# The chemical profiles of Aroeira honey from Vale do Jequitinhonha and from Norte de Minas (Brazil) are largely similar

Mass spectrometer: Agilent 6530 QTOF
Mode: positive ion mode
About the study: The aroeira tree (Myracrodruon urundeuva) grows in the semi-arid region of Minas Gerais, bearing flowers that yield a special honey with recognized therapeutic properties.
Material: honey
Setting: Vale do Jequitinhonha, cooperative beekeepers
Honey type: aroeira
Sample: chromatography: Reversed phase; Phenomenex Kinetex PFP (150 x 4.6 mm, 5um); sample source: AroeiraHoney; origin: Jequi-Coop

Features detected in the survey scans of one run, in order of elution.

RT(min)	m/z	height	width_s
10.30	369.147	1.6e3	9
10.30	185.105	1.5e3	4
10.30	152.980	1.2e3	7
10.30	151.072	1.1e3	4
10.30	347.162	1.1e3	6
10.31	179.138	1.5e3	5
10.31	416.247	1.3e3	3
10.31	197.068	1.2e3	14
10.31	133.096	1.1e3	6
10.32	270.110	4.5e3	4
10.32	258.111	2.8e3	4
10.32	289.125	2.8e3	4
10.32	378.093	1.9e3	4
10.32	372.076	1.7e3	5
10.32	298.106	1.7e3	4
10.32	133.063	1.5e3	4
10.32	126.965	1.3e3	20
10.32	165.053	1.3e3	15
10.32	327.131	1.2e3	13
10.32	378.144	1.2e3	5
10.33	348.128	1.7e3	5
10.33	359.227	1.1e3	5
10.33	242.115	1.8e3	11
10.33	308.112	1.6e3	7
10.33	317.115	1.5e3	26
10.33	259.113	1.3e3	4
10.34	199.064	1.2e3	3
10.34	269.130	1.2e3	10
10.34	346.168	1.1e3	9
10.34	209.108	1.1e3	7
10.34	390.142	1.1e3	3
10.35	161.058	1.7e3	24
10.35	137.094	1.7e3	15
10.35	165.088	1.3e3	6
10.35	343.165	1.1e3	7
10.36	343.172	1.2e3	3
10.37	315.134	4.4e3	4
10.37	241.104	2.2e3	5
10.37	397.137	1.1e3	7
10.38	335.100	1.9e3	7
10.38	464.189	1.3e3	7
10.38	134.891	1.3e3	25
10.38	108.078	2.1e3	23
10.38	365.105	1.7e3	5
10.38	439.181	1.1e3	6
10.39	119.084	3.4e3	5
10.39	107.083	2.8e3	4
10.39	158.059	1.4e3	6
10.39	194.115	1.1e3	11
10.40	166.084	1.5e3	3
10.40	139.073	1.5e3	20
10.40	455.178	1.2e3	11
10.40	295.111	1.2e3	7
10.40	109.026	1.1e3	4
10.41	120.079	5.2e3	5
10.41	121.098	3.8e3	4
10.41	309.100	2.6e3	7
10.41	165.125	2.6e3	5
10.41	158.151	1.7e3	43
10.41	265.017	1.5e3	5
10.42	207.097	3.6e3	5
10.42	351.168	2.7e3	7
10.42	147.114	2.0e3	7
10.42	321.093	2.0e3	7
10.42	267.112	2.0e3	12
10.43	284.220	4.1e3	5
10.43	249.107	2.0e3	11
10.43	131.083	1.8e3	5
10.43	216.977	1.2e3	13
10.43	407.219	1.2e3	3
10.44	520.332	2.4e3	3
10.44	503.304	2.1e3	4
10.44	229.015	1.7e3	7
10.44	185.069	1.3e3	5
10.44	151.111	1.2e3	5
10.44	123.095	2.9e3	33
10.44	497.189	2.8e3	5
10.44	265.140	1.6e3	3
10.44	225.108	1.3e3	6
10.44	265.103	1.1e3	4
10.45	195.030	2.7e3	7
10.45	312.165	2.2e3	5
10.45	328.140	2.0e3	7
10.45	225.145	1.9e3	8
10.45	365.099	1.7e3	7
10.45	439.151	1.6e3	5
10.45	179.060	1.4e3	5
10.45	111.079	1.4e3	9
10.45	151.074	1.2e3	10
10.46	189.125	3.7e3	8
10.46	197.067	2.8e3	5
10.46	263.124	2.7e3	5
10.46	371.153	2.6e3	5
10.46	343.170	2.6e3	4
10.46	219.059	2.2e3	6
10.46	208.139	1.9e3	6
10.46	287.108	1.9e3	15
10.46	184.089	1.8e3	4
10.46	138.088	1.7e3	12
10.46	291.113	1.6e3	6
10.46	437.175	1.5e3	8
10.46	373.146	1.2e3	7
10.46	235.022	1.2e3	7
10.46	145.099	1.1e3	7
10.47	315.154	2.4e3	6
10.47	273.099	2.2e3	4
10.47	211.003	1.4e3	7
10.47	133.099	1.2e3	10
10.48	351.131	2.2e3	6
10.48	118.916	2.0e3	3
10.48	162.110	1.1e3	3
10.49	200.058	2.0e3	11
10.49	393.108	1.8e3	6
10.49	167.059	1.6e3	9
10.49	201.121	1.4e3	8
10.49	539.265	1.3e3	4
10.49	313.171	1.2e3	10
10.49	124.989	1.1e3	15
10.49	194.118	1.1e3	5
10.50	303.145	1.2e3	8
10.50	186.148	1.2e3	6
10.51	374.194	2.6e3	5
10.51	167.034	1.4e3	9
10.51	322.198	1.1e3	5
10.52	209.151	3.3e3	5
10.52	210.120	1.5e3	19
10.52	279.159	1.2e3	11
10.53	355.127	4.4e3	4
10.53	249.144	2.4e3	4
10.53	285.121	1.8e3	10
10.53	125.095	1.8e3	7
10.53	116.971	1.6e3	53
10.53	227.107	1.1e3	4
10.53	305.153	1.1e3	9
10.54	197.047	3.5e3	7
10.54	139.004	1.3e3	10
10.54	384.189	1.1e3	6
10.55	199.062	3.2e3	5
10.55	146.059	2.2e3	9
10.55	376.128	2.1e3	3
10.55	116.930	1.4e3	6
10.55	311.139	1.2e3	4
10.55	377.118	1.1e3	10
10.55	311.101	3.4e3	5
10.55	112.953	1.7e3	29
10.55	241.137	1.5e3	7
10.55	109.027	1.2e3	6
10.56	477.200	3.7e3	6
10.56	111.041	2.1e3	8
10.56	377.211	1.2e3	12
10.56	159.080	1.2e3	14
10.57	263.123	2.5e3	5
10.57	323.136	1.7e3	6
10.57	100.932	1.6e3	7
10.57	141.955	1.3e3	33
10.58	217.103	2.0e3	8
10.58	223.128	1.1e3	3
10.58	150.125	1.1e3	9
10.59	173.078	3.1e3	5
10.59	369.143	3.1e3	4
10.59	388.130	1.4e3	16
10.59	404.200	1.3e3	3
10.60	165.052	2.6e3	3
10.60	281.090	2.5e3	6
10.60	194.077	1.3e3	3
10.61	388.126	1.4e3	7
10.61	293.124	1.4e3	3
10.61	519.144	1.1e3	3
10.62	339.131	5.1e3	5
10.62	401.105	3.0e3	3
10.62	365.119	2.3e3	5
10.62	150.086	1.8e3	5
10.62	106.036	1.5e3	4
10.62	313.096	1.4e3	4
10.62	193.118	1.4e3	5
10.62	479.156	1.4e3	2
10.62	269.126	1.4e3	6
10.62	297.114	1.2e3	3
10.62	483.172	1.1e3	10
10.63	189.045	4.6e3	4
10.63	177.018	4.5e3	4
10.63	240.990	3.9e3	3
10.63	379.101	3.1e3	8
10.63	363.121	2.3e3	5
10.63	460.271	1.8e3	4
10.63	302.988	1.7e3	4
10.63	387.048	1.7e3	4
10.63	175.002	1.6e3	3
10.63	364.126	1.6e3	5
10.63	190.998	1.5e3	3
10.63	289.125	1.1e3	12
10.64	269.070	3.6e3	3
10.64	110.065	2.7e3	5
10.64	391.076	2.5e3	4
10.64	256.964	2.2e3	5
10.64	356.170	2.1e3	7
10.64	427.107	1.8e3	5
10.64	150.119	1.4e3	4
10.64	349.145	1.3e3	6
10.64	242.987	1.3e3	3
10.64	453.149	1.2e3	4
10.64	211.028	1.2e3	4
10.64	123.039	1.1e3	6
10.65	517.222	3.2e3	5
10.65	266.991	2.2e3	5
10.65	232.127	2.0e3	7
10.65	146.055	1.7e3	6
10.65	529.172	1.1e3	4
10.65	371.123	2.4e3	4
10.65	386.143	1.7e3	7
10.65	327.133	1.2e3	3
10.65	280.094	1.2e3	3
10.66	179.138	2.7e3	37
10.66	151.107	1.5e3	20
10.66	136.107	1.1e3	12
10.67	279.154	1.2e3	4
10.68	261.115	1.5e3	7
10.68	245.070	1.5e3	14
10.68	167.032	1.2e3	6
10.68	318.125	1.1e3	5
10.68	437.168	1.1e3	7
10.69	120.076	2.7e3	6
10.69	279.152	1.3e3	8
10.70	379.095	2.8e3	4
10.70	383.119	2.6e3	4
10.70	547.330	1.4e3	4
10.71	455.177	3.9e3	5
10.71	179.065	3.3e3	4
10.71	220.092	3.0e3	4
10.71	564.354	2.5e3	4
10.71	119.044	2.5e3	6
10.71	263.084	2.2e3	6
10.71	123.075	2.1e3	6
10.71	297.233	1.8e3	9
10.71	103.049	1.6e3	5
10.71	296.148	1.5e3	5
10.71	111.084	1.4e3	12
10.71	221.036	1.3e3	4
10.71	345.182	1.3e3	6
10.71	391.123	1.2e3	11
10.71	286.971	1.2e3	4
10.71	292.982	1.2e3	6
10.71	216.116	1.1e3	17
10.71	108.052	1.1e3	3
10.71	547.195	1.1e3	9
10.71	369.142	5.1e3	4
10.71	219.056	5.1e3	4
10.71	281.029	4.4e3	5
10.71	151.070	4.3e3	5
10.71	265.050	3.3e3	5
10.71	135.074	2.6e3	4
10.71	245.074	1.9e3	5
10.71	297.236	1.8e3	10
10.71	223.090	1.6e3	6
10.71	190.043	1.5e3	6
10.71	415.117	1.5e3	3
10.71	107.045	1.4e3	10
10.71	353.151	1.3e3	4
10.71	324.131	1.3e3	6
10.71	120.050	1.3e3	3
10.71	105.035	1.1e3	5
10.72	151.071	3.9e3	6
10.72	453.079	2.5e3	3
10.72	109.007	2.2e3	4
10.72	627.171	1.9e3	3
10.72	221.088	1.6e3	4
10.72	118.037	1.4e3	5
10.72	333.001	1.3e3	4
10.72	174.084	1.2e3	5
10.72	281.085	1.2e3	5
10.72	239.048	1.1e3	5
10.73	161.056	2.8e3	5
10.73	134.067	2.4e3	5
10.73	129.098	2.0e3	12
10.73	221.005	1.5e3	4
10.73	401.170	1.4e3	4
10.73	350.104	1.4e3	5
10.73	266.053	1.1e3	3
10.74	335.139	1.3e3	5
10.74	279.112	1.1e3	6
10.75	189.060	2.3e3	4
10.76	148.071	3.3e3	4
10.76	404.155	2.0e3	5
10.76	118.060	5.3e3	4
10.76	158.055	5.1e3	5
10.76	214.013	1.5e3	5
10.76	198.047	1.3e3	3
10.76	531.173	1.2e3	5
10.76	348.080	1.2e3	21
10.77	176.065	4.4e3	4
10.77	118.082	3.0e3	74
10.77	401.158	1.7e3	3
10.77	265.097	1.5e3	11
10.77	280.092	1.4e3	4
10.78	373.178	1.8e3	7
10.78	260.017	1.6e3	4
10.78	312.129	1.3e3	6
10.78	244.119	1.1e3	3
10.78	268.140	1.1e3	4
10.79	285.120	2.5e3	6
10.79	261.118	2.1e3	7
10.81	145.071	2.5e3	15
10.81	353.143	1.6e3	6
10.81	348.121	1.3e3	11
10.81	124.034	1.1e3	8
10.82	150.086	4.9e3	4
10.82	335.097	2.7e3	26
10.82	473.824	1.1e3	31
10.82	267.107	4.5e3	15
10.82	105.065	3.7e3	12
10.82	139.070	1.8e3	6
10.82	196.089	1.3e3	5
10.82	192.097	1.1e3	3
10.83	177.121	2.7e3	4
10.83	135.111	2.3e3	5
10.83	353.149	2.3e3	7
10.83	163.107	2.2e3	5
10.83	137.091	2.1e3	10
10.83	187.105	1.5e3	3
10.83	515.150	1.5e3	19
10.83	181.117	1.5e3	3
10.83	127.033	1.3e3	18
10.84	111.076	3.7e3	5
10.84	307.080	2.5e3	3
10.84	195.132	1.7e3	4
10.84	308.080	1.3e3	7
10.84	147.074	1.2e3	9
10.84	167.060	1.1e3	8
10.85	118.913	2.2e3	27
10.85	271.109	1.9e3	8
10.85	161.054	1.6e3	8
10.85	308.085	1.5e3	23
10.85	352.091	1.4e3	4
10.85	297.120	1.2e3	12
10.86	150.122	1.5e3	14
10.86	356.110	1.2e3	5
10.87	306.129	1.8e3	5
10.87	282.119	1.6e3	5
10.87	265.099	2.0e3	13
10.87	345.148	2.0e3	7
10.87	273.166	1.6e3	5
10.87	309.120	1.4e3	5
10.87	325.208	1.2e3	6
10.87	278.075	1.2e3	6
10.88	365.114	4.2e3	2
10.88	217.043	1.8e3	16
10.88	275.135	1.6e3	4
10.89	352.206	2.4e3	6
10.89	381.140	2.0e3	32
10.89	141.953	1.3e3	38
10.89	331.171	1.1e3	5
10.90	175.001	4.3e3	3
10.90	109.067	2.0e3	3
10.90	126.962	1.3e3	9
10.90	347.156	1.2e3	7
10.91	439.182	3.6e3	6
10.91	372.212	2.2e3	8
10.91	195.096	1.9e3	4
10.91	167.101	1.8e3	7
10.91	269.063	1.3e3	6
10.91	200.053	1.1e3	5
10.92	439.180	3.5e3	6
10.92	253.097	2.5e3	4
10.92	257.067	1.2e3	7
10.92	509.255	5.2e3	5
10.92	347.199	3.8e3	13
10.92	111.086	1.3e3	13
10.92	428.104	1.2e3	4
10.93	399.141	1.9e3	20
10.93	309.125	1.7e3	7
10.93	109.024	1.6e3	6
10.93	401.165	1.2e3	13
10.93	261.123	1.1e3	6
10.94	335.093	3.0e3	6
10.94	327.139	2.2e3	6
10.94	193.044	1.9e3	6
10.94	221.039	1.5e3	8
10.94	484.175	1.1e3	12
10.95	427.095	3.6e3	15
10.95	318.160	3.4e3	5
10.95	369.147	2.3e3	5
10.95	326.146	1.7e3	4
10.95	407.123	1.7e3	3
10.95	284.120	1.6e3	3
10.95	151.068	1.3e3	5
10.95	441.294	1.3e3	40
10.95	221.112	1.1e3	7
10.96	344.129	3.0e3	5
10.96	360.172	1.7e3	4
10.96	217.112	1.5e3	4
10.96	163.070	1.3e3	10
10.96	279.153	1.2e3	13
10.97	351.093	3.1e3	9
10.97	245.112	3.1e3	4
10.97	205.080	2.6e3	4
10.97	315.152	2.5e3	7
10.97	203.101	2.4e3	4
10.97	293.124	2.3e3	5
10.97	409.086	1.9e3	16
10.97	147.074	1.6e3	5
